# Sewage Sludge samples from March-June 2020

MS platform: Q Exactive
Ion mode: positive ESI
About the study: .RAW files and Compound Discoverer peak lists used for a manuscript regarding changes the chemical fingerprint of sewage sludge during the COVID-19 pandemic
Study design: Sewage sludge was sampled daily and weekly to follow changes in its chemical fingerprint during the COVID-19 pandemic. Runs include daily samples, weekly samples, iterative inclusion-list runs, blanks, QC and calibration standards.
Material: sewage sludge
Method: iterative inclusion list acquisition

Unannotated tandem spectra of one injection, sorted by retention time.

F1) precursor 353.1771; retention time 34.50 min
233.080 | 13
259.063 | 6
281.099 | 4
283.115 | 5
329.120 | 5
331.135 | 11
333.151 | 28
335.166 | 100
351.160 | 6
353.177 | 83

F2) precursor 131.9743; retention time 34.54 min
62.930 | 36
86.097 | 59
88.005 | 49
89.003 | 17
90.904 | 23
97.010 | 100
98.008 | 41
106.015 | 26
115.964 | 18
121.966 | 35

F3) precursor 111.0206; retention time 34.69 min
55.055 | 3
69.071 | 7
78.995 | 7
87.005 | 6
88.005 | 42
96.010 | 3
97.010 | 100
106.015 | 24
111.021 | 12

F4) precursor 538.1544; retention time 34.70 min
77.930 | 6
139.989 | 6
155.134 | 5
207.054 | 13
233.069 | 11
251.081 | 9
378.422 | 6
457.925 | 6
538.154 | 100

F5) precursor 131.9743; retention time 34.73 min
62.930 | 34
86.097 | 52
88.005 | 49
89.003 | 15
90.904 | 41
97.010 | 100
98.008 | 37
106.015 | 27
115.965 | 18
121.966 | 40

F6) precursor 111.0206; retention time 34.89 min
69.071 | 5
69.934 | 2
78.995 | 7
87.005 | 4
88.005 | 40
96.010 | 3
97.010 | 100
106.015 | 17
111.021 | 10

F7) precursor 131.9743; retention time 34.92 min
62.930 | 22
86.097 | 41
88.005 | 33
89.003 | 15
90.904 | 40
97.010 | 100
98.008 | 37
106.015 | 25
115.964 | 15
121.966 | 23

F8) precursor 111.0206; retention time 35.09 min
55.055 | 3
69.071 | 8
78.995 | 8
79.000 | 4
87.005 | 4
88.005 | 38
96.010 | 2
97.010 | 100
106.015 | 19
111.021 | 14

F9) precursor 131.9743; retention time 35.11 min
62.930 | 25
86.097 | 51
88.005 | 41
90.904 | 30
97.010 | 100
98.008 | 42
106.015 | 18
115.964 | 17
121.967 | 32
126.924 | 12

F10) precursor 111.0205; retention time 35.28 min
69.071 | 2
78.995 | 7
79.000 | 3
87.005 | 6
88.005 | 40
96.010 | 3
97.010 | 100
106.015 | 18
111.021 | 10

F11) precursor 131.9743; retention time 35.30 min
62.930 | 40
86.097 | 61
88.005 | 53
89.003 | 17
90.904 | 30
97.010 | 100
98.008 | 44
106.015 | 19
115.964 | 19
121.966 | 38

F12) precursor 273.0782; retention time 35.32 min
53.999 | 6
95.970 | 7
107.049 | 8
108.935 | 7
198.063 | 14
255.174 | 100
259.082 | 16
273.078 | 26

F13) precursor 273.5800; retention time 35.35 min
107.050 | 13
117.096 | 8
123.108 | 9
171.895 | 9
198.062 | 13
250.074 | 12
255.174 | 100
259.079 | 13

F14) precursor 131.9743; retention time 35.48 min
62.930 | 28
86.097 | 52
88.005 | 53
89.003 | 15
90.904 | 18
97.010 | 100
98.008 | 31
106.015 | 24
115.965 | 18
121.966 | 31

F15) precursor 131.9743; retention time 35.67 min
62.930 | 38
86.097 | 50
88.005 | 48
89.003 | 19
90.904 | 12
97.010 | 100
98.008 | 44
106.015 | 22
115.965 | 26
121.966 | 40

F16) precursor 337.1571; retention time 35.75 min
90.948 | 6
251.072 | 8
253.088 | 8
255.106 | 7
269.083 | 13
271.098 | 37
273.115 | 23
291.125 | 100
309.135 | 31
314.143 | 30

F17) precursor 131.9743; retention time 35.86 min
62.930 | 27
86.097 | 47
88.005 | 42
89.003 | 18
90.904 | 32
97.010 | 100
98.008 | 42
106.015 | 22
115.964 | 15
121.966 | 30

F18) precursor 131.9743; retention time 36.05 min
62.930 | 32
86.097 | 49
88.005 | 46
89.002 | 20
90.904 | 14
97.010 | 100
98.008 | 36
106.015 | 22
115.964 | 18
121.966 | 28

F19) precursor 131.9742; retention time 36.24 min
62.930 | 30
86.097 | 51
88.005 | 42
89.003 | 13
90.904 | 11
97.010 | 100
98.008 | 34
106.015 | 18
115.964 | 18
121.966 | 37

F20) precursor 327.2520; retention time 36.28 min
52.041 | 5
57.071 | 100
67.055 | 12
127.112 | 24
327.251 | 92

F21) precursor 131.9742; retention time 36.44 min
62.930 | 26
86.097 | 55
88.005 | 53
89.003 | 19
90.904 | 9
97.010 | 100
98.008 | 31
106.015 | 30
115.964 | 24
121.966 | 26

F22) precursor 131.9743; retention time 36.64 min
62.930 | 26
86.097 | 49
88.005 | 43
89.003 | 14
90.904 | 11
97.010 | 100
98.008 | 29
106.015 | 23
115.964 | 19
121.966 | 32

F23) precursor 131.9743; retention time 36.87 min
62.930 | 24
86.097 | 53
88.005 | 45
89.003 | 16
90.904 | 10
97.010 | 100
98.008 | 33
106.015 | 22
115.964 | 16
121.966 | 29

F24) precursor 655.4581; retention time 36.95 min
257.084 | 2
333.151 | 7
335.166 | 32
337.182 | 76
353.176 | 11
355.193 | 100
373.203 | 2
619.437 | 3
637.446 | 4
655.460 | 43

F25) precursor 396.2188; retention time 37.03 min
90.948 | 3
151.020 | 3
257.083 | 3
331.135 | 6
333.151 | 10
335.166 | 32
337.182 | 83
353.176 | 12
355.193 | 100
373.202 | 9

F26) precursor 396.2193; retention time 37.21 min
92.013 | 10
257.082 | 6
264.291 | 6
333.152 | 9
335.166 | 40
337.182 | 66
353.179 | 17
355.193 | 100
373.201 | 7

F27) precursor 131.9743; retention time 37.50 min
62.930 | 26
86.097 | 46
88.005 | 56
89.002 | 20
90.904 | 12
97.010 | 100
98.008 | 44
106.015 | 27
115.964 | 23
121.966 | 26

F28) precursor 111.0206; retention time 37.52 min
69.071 | 4
78.995 | 7
79.000 | 3
87.005 | 3
88.005 | 42
97.010 | 100
106.015 | 19
111.021 | 12

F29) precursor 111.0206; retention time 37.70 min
55.055 | 2
69.071 | 5
78.995 | 6
87.005 | 4
88.005 | 42
97.010 | 100
106.015 | 20
111.021 | 11

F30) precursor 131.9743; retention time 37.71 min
62.930 | 22
86.097 | 46
88.005 | 41
89.002 | 16
90.904 | 14
97.010 | 100
98.008 | 34
106.015 | 27
115.964 | 20
121.967 | 21
